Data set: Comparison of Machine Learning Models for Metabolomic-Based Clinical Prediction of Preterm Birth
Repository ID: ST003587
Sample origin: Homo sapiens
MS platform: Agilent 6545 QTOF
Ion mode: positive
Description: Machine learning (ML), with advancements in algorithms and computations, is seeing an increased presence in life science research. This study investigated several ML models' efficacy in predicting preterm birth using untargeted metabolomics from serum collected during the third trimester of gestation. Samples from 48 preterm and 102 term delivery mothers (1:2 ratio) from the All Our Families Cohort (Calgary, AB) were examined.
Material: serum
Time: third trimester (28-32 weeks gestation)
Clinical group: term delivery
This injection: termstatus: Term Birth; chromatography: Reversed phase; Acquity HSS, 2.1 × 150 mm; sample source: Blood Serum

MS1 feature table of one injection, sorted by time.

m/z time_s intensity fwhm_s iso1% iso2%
331.135 245 5.4e2 3 - -
97.065 245 1.4e3 8 - -
243.120 245 4.1e3 5 13 -
616.369 245 2.2e3 12 - -
259.115 245 1.5e3 8 - -
95.086 245 1.5e3 5 - -
169.085 245 1.4e3 5 - -
753.449 245 1.4e3 2 35 -
595.328 245 9.2e2 15 - -
202.597 245 6.3e2 3 - -
219.099 246 1.2e3 3 - -
204.123 246 6.8e2 3 - -
303.141 246 5.7e2 8 - -
414.199 246 5.5e2 5 - -
185.079 246 4.1e3 5 - -
191.127 246 1.0e3 5 - -
167.032 246 6.7e2 4 - -
275.080 246 2.4e3 5 - -
441.246 246 2.1e3 6 - -
115.041 246 1.6e3 5 - -
632.363 246 1.2e3 5 - -
189.014 246 1.1e3 4 - -
113.024 246 1.1e3 3 - -
127.039 246 1.1e3 4 - -
289.152 246 1.0e3 20 - -
128.106 246 5.9e2 3 - -
317.206 247 4.0e3 3 18 -
594.325 247 3.1e3 13 - -
398.204 247 8.5e2 10 - -
335.658 247 8.4e2 6 - -
215.091 247 6.6e2 5 - -
659.362 247 5.2e2 4 - -
442.243 247 5.1e2 7 - -
255.084 247 1.8e3 4 - -
289.125 247 1.1e3 4 - -
316.686 247 7.2e2 5 - -
840.453 247 5.2e2 18 - -
121.101 247 5.8e2 4 - -
177.050 247 5.7e2 4 - -
227.125 248 1.6e3 7 - -
127.056 248 1.4e3 3 - -
116.107 248 1.0e3 4 - -
519.316 248 6.3e2 17 - -
211.143 248 5.3e2 6 - -
260.166 248 1.1e3 3 - -
601.319 248 9.6e2 7 - -
161.560 248 7.7e2 3 - -
202.084 248 2.9e3 3 - -
472.241 248 8.6e2 7 - -
126.091 248 6.8e2 4 - -
797.439 248 6.3e2 19 - -
209.128 248 5.1e2 4 - -
186.069 249 2.1e3 3 16 34
61.007 249 9.1e2 38 - -
371.226 249 5.4e2 3 - -
203.138 249 5.3e2 2 - -
163.073 249 1.6e3 3 - -
141.091 249 8.0e2 6 - -
251.125 249 6.8e2 4 - -
263.138 249 5.5e2 3 - -
185.115 249 5.2e2 13 - -
95.049 249 5.1e2 4 - -
241.104 249 3.8e3 5 11 -
112.533 249 9.9e2 3 - -
322.212 249 8.0e2 5 - -
453.230 249 5.8e2 6 - -
189.050 250 2.7e3 3 - -
201.110 250 1.5e3 4 - -
612.335 250 1.1e3 15 - -
254.174 250 5.7e2 3 - -
221.129 250 4.0e3 3 11 -
183.033 250 1.0e3 3 - -
172.550 250 7.7e2 4 - -
138.044 250 6.5e2 3 - -
753.450 250 4.1e3 2 34 -
253.154 250 2.6e3 3 - -
257.099 250 1.9e3 3 - -
127.075 250 1.6e3 4 - -
509.272 250 1.1e3 18 - -
152.037 250 1.1e3 3 - -
309.081 250 9.9e2 3 - -
202.597 250 7.3e2 3 - -
305.148 250 6.3e2 3 - -
91.054 250 5.1e2 5 - -
670.377 251 3.0e3 15 34 -
200.164 251 1.2e3 3 - -
130.050 251 5.4e2 3 - -
180.065 251 2.3e3 3 - -
765.416 251 2.2e3 18 - -
207.107 251 1.5e3 2 - -
160.134 251 9.9e2 3 - -
99.080 251 7.3e2 6 - -
173.081 251 7.2e2 3 - -
333.146 251 2.7e3 4 19 -
165.053 251 1.9e3 3 - -
202.047 251 9.9e2 3 - -
275.138 251 9.7e2 3 - -
187.034 251 5.2e2 4 - -
105.033 252 3.3e3 3 9 -
539.269 252 2.1e3 3 53 -
125.060 252 1.0e3 5 - -
224.029 252 8.9e2 3 - -
742.397 252 6.2e2 23 - -
345.178 252 1.7e3 4 21 -
778.445 252 1.0e3 12 - -
191.030 252 8.5e2 4 - -
301.152 252 5.5e2 4 - -
291.168 252 1.9e3 7 18 -
210.170 252 7.4e2 5 - -
350.207 252 7.0e2 3 - -
117.091 253 9.4e2 4 - -
116.550 253 9.3e2 6 - -
231.098 253 7.7e2 6 - -
148.562 253 2.4e3 3 - -
610.320 253 1.0e3 6 - -
294.085 253 9.5e2 6 - -
407.188 253 7.7e2 4 - -
59.049 253 6.7e2 4 - -
222.149 253 5.2e2 5 - -
301.095 254 1.7e3 3 - -
288.181 254 5.2e2 3 - -
269.136 254 3.0e3 3 13 -
285.130 254 8.2e2 11 - -
345.082 254 7.6e2 6 - -
415.512 254 7.5e2 3 55 -
139.007 254 6.3e2 3 - -
299.078 254 5.8e2 5 - -
497.272 254 2.4e3 22 - -
513.303 254 1.0e3 3 - -
453.244 254 8.6e2 2 - -
287.145 254 8.2e2 5 - -
659.361 254 7.4e2 8 - -
614.780 254 5.9e2 3 90 -
538.300 254 5.9e2 10 - -
217.098 255 1.5e3 3 - -
364.222 255 1.5e3 13 - -
128.049 255 6.6e2 3 - -
510.758 255 4.2e3 3 49 -
768.433 255 4.1e3 12 20 -
129.091 255 1.0e3 3 - -
136.562 255 8.0e2 5 - -
166.086 255 6.8e2 5 - -
380.253 255 6.1e2 3 - -
252.121 255 5.2e2 4 - -
361.153 256 3.1e3 5 15 -
229.104 256 2.6e3 11 10 -
635.351 256 2.3e3 7 38 -
675.816 256 1.9e3 3 61 -
706.396 256 8.8e2 14 - -
714.402 256 7.4e2 17 - -
429.139 256 6.5e2 4 - -
367.169 256 5.9e2 5 - -
253.141 256 1.4e3 3 - -
727.436 256 1.2e3 12 43 -
950.518 256 9.4e2 16 58 -
632.300 256 7.9e2 3 80 -
889.514 256 7.2e2 10 - -
203.139 256 3.7e3 3 11 -
303.156 256 1.4e3 3 - -
372.220 256 8.5e2 9 - -
752.433 256 8.1e2 13 36 -
555.313 256 8.1e2 21 48 -
766.417 256 7.7e2 17 - -
498.275 256 5.9e2 22 - -
383.198 256 5.5e2 12 - -
209.079 257 3.6e3 8 - -
177.052 257 1.1e3 4 - -
175.072 257 8.4e2 7 - -
179.155 257 8.2e2 3 - -
231.060 257 7.9e2 6 - -
233.126 257 7.4e2 3 - -
109.064 257 6.5e2 7 - -
705.393 257 2.2e3 13 - -
391.191 257 7.5e2 10 37 -
162.127 257 7.5e2 3 - -
210.044 257 6.3e2 5 - -
364.724 257 6.2e2 12 - -
245.135 257 2.4e3 4 - -
208.095 257 1.5e3 3 - -
297.189 257 1.2e3 3 - -
668.362 257 9.7e2 18 41 -
191.068 258 4.1e3 5 10 -
314.217 258 3.7e3 3 16 -
169.086 258 2.6e3 7 - -
723.403 258 1.1e3 15 39 -
273.130 258 8.7e2 4 - -
712.387 258 7.3e2 15 47 -
737.419 258 3.8e3 19 33 -
227.089 258 2.5e3 4 - -
513.267 258 6.2e2 15 - -
743.430 258 5.2e2 9 50 -
194.115 258 2.1e3 3 - -
224.126 258 1.3e3 5 - -
135.081 258 9.5e2 4 - -
363.198 259 3.5e3 4 - -
781.445 259 2.7e3 16 - -
552.314 259 1.8e3 6 - -
876.489 259 1.4e3 22 46 -
254.175 259 8.2e2 4 - -
372.721 259 5.3e2 8 - -
170.095 259 5.1e2 4 - -
922.523 259 3.6e3 8 41 12
432.279 259 2.9e3 3 - -
456.248 259 1.9e3 4 29 -
574.358 259 1.1e3 5 31 -
853.466 259 5.8e2 19 - -
838.503 259 5.5e2 12 - -
313.152 259 5.1e2 3 - -
275.136 260 1.6e3 4 - -
430.747 260 7.2e2 11 63 -
447.735 260 5.3e2 12 57 -
212.097 260 5.1e2 6 - -
176.065 260 2.4e3 3 - -
214.105 260 1.9e3 3 - -
165.102 260 1.9e3 3 - -
386.204 260 1.6e3 3 23 -
198.047 260 8.6e2 4 - -
196.050 261 2.6e3 3 - -
733.329 261 1.6e3 3 69 -
125.071 261 1.2e3 3 - -
263.150 261 8.9e2 3 - -
211.133 261 8.1e2 4 - -
779.432 261 9.0e2 22 - -
349.217 261 5.1e2 21 - -
400.219 261 1.5e3 15 25 -
782.447 261 1.0e3 17 - -
247.142 262 1.6e3 3 - -
114.092 262 2.1e3 4 - -
419.757 262 1.5e3 11 52 -
139.076 262 3.0e3 6 - -
583.310 262 8.2e2 8 55 -
863.501 262 6.9e2 14 - -
189.049 262 5.5e2 4 - -
123.091 262 5.4e2 5 - -
303.141 262 1.9e3 6 - -
880.503 262 7.4e2 14 - -
834.470 262 7.2e2 14 - -
217.099 262 6.7e2 4 - -
441.739 262 6.0e2 11 - -
823.455 262 5.9e2 17 49 -
174.112 262 5.7e2 5 - -
624.336 262 5.2e2 13 - -
248.126 263 2.4e3 3 11 -
207.063 263 1.7e3 17 - -
816.460 263 1.4e3 14 - -
506.277 263 9.7e2 14 - -
620.340 263 9.6e2 18 44 -
721.388 263 9.1e2 6 - -
825.470 263 7.2e2 18 46 -
451.214 263 5.4e2 4 - -
770.430 263 5.2e2 20 52 -
293.084 263 2.9e3 3 - -
227.089 263 1.9e3 4 - -
173.108 263 1.8e3 4 - -
427.754 263 8.0e2 11 - -
438.740 263 6.2e2 11 - -
975.580 263 6.2e2 7 45 -
235.071 264 1.7e3 3 - -
161.058 264 8.6e2 5 - -
237.068 264 6.1e2 3 - -
441.246 264 5.5e2 3 - -
377.177 264 5.5e2 4 - -
446.726 264 5.2e2 12 - -
146.060 264 6.6e2 3 - -
239.089 264 3.5e3 5 - -
269.185 265 9.5e2 4 - -
521.256 265 6.0e2 4 - -
252.066 265 3.9e3 3 11 -
230.084 265 2.1e3 3 - -
300.180 265 6.7e2 3 - -
486.783 265 6.0e2 13 - -
267.171 265 5.7e2 10 - -
183.101 265 2.9e3 4 13 -
169.120 265 1.0e3 3 - -
109.101 265 9.9e2 6 - -
380.253 265 9.8e2 4 - -
666.381 265 8.2e2 20 - -
225.073 266 2.2e3 7 - -
663.382 266 1.3e3 9 - -
231.090 266 1.1e3 3 - -
69.070 266 9.7e2 3 - -
497.774 266 7.2e2 14 - -
506.779 266 6.2e2 11 - -
263.116 266 1.5e3 3 39 -
394.168 266 1.4e3 3 40 -
892.512 267 2.0e3 14 - -
746.419 267 1.7e3 9 50 -
303.167 267 1.2e3 14 - -
771.363 267 8.0e2 3 33 -
475.290 267 1.8e3 12 - -
283.115 267 1.0e3 13 - -
682.378 267 5.4e2 23 - -
209.115 267 1.2e3 4 - -
649.368 267 5.4e2 14 - -
685.424 267 5.4e2 8 - -
193.084 268 3.6e3 5 11 -
251.088 268 7.3e2 10 - -
936.536 268 6.7e2 16 43 -
491.321 268 5.8e2 12 - -
476.304 268 2.4e3 3 - -
608.340 268 2.0e3 18 - -
258.131 268 1.8e3 7 - -
285.130 268 1.3e3 3 - -
567.317 268 1.1e3 3 - -
433.279 268 1.0e3 5 - -
483.286 268 1.0e3 11 - -
212.118 268 7.9e2 3 - -
204.100 268 7.6e2 4 - -
832.457 268 6.1e2 3 - -
222.110 268 5.7e2 7 - -
291.168 268 5.6e2 3 - -
502.261 268 5.5e2 11 - -
945.539 268 5.3e2 14 - -
257.099 268 2.0e3 5 - -
486.281 268 1.2e3 12 - -
987.560 268 9.2e2 26 60 -
254.175 268 8.2e2 4 - -
286.200 269 9.3e2 3 - -
475.792 269 9.2e2 11 - -
155.107 269 9.2e2 5 - -
494.275 269 7.5e2 12 - -
179.068 269 2.0e3 5 - -
407.224 269 1.9e3 4 18 -
126.091 269 1.1e3 4 - -
341.216 269 1.9e3 3 17 -
185.128 269 1.4e3 3 - -
553.309 269 9.7e2 15 28 -
101.060 269 9.2e2 7 - -
893.515 269 8.4e2 15 - -
240.180 269 8.1e2 3 - -
379.172 269 5.3e2 2 - -
460.285 269 5.2e2 22 - -
254.137 270 1.2e3 3 - -
190.085 270 6.2e2 3 - -
149.552 270 6.2e2 4 - -
331.171 270 5.6e2 4 - -
175.074 270 2.0e3 4 - -
344.194 270 1.7e3 4 - -
201.111 270 6.6e2 5 - -
120.081 270 2.5e3 4 - -
258.242 270 9.6e2 3 - -
153.091 270 8.3e2 11 - -
890.501 270 6.2e2 24 60 -
483.790 270 5.8e2 7 - -
301.152 271 6.6e2 3 - -
774.449 271 6.5e2 16 - -
848.487 271 2.3e3 22 40 -
511.288 271 1.3e3 20 39 -
505.271 271 7.3e2 11 - -
694.379 271 7.3e2 10 - -
186.112 271 5.8e2 3 - -
539.323 271 5.6e2 16 - -
624.336 271 5.6e2 3 - -
583.824 271 5.5e2 11 - -
156.081 271 2.1e3 4 - -
561.811 271 1.1e3 11 72 -
541.815 271 1.1e3 11 77 -
927.528 271 8.6e2 14 55 -
777.449 271 7.2e2 22 60 -
985.570 272 2.9e3 15 - -
283.164 272 1.1e3 7 - -
731.408 272 9.9e2 14 48 -
560.805 272 7.4e2 11 62 -
530.824 272 1.4e3 12 68 -
552.806 272 1.3e3 12 41 -
207.099 272 8.3e2 8 - -
609.344 272 7.6e2 20 - -
192.100 272 2.4e3 4 - -
191.029 272 8.7e2 4 - -
857.487 273 9.7e2 11 66 -
166.086 273 1.5e3 4 - -
608.842 273 8.2e2 15 - -
565.282 273 7.4e2 4 33 -
230.139 273 6.8e2 6 - -
210.110 273 1.7e3 3 - -
986.572 273 1.5e3 18 - -
617.846 273 7.6e2 13 - -
170.118 273 7.3e2 6 - -
248.126 274 3.9e3 3 12 -
269.099 274 1.4e3 3 - -
226.144 274 6.5e2 3 - -
295.193 274 5.6e2 4 - -
364.221 274 7.1e2 3 - -
224.128 274 2.1e3 3 - -
253.141 274 1.9e3 5 - -
959.555 274 1.4e3 23 55 -
249.110 274 8.6e2 4 - -
129.090 274 7.2e2 6 - -
597.850 274 6.6e2 11 - -
213.073 274 5.8e2 5 - -
358.209 275 2.1e3 4 - -
294.691 275 1.7e3 4 - -
617.345 275 1.3e3 12 - -
111.080 275 9.9e2 8 - -
313.664 275 9.8e2 5 54 -
587.356 275 5.6e2 8 - -
623.355 275 5.3e2 23 - -
549.808 275 6.6e2 11 - -
125.096 275 6.3e2 7 - -
196.096 275 1.4e3 4 - -
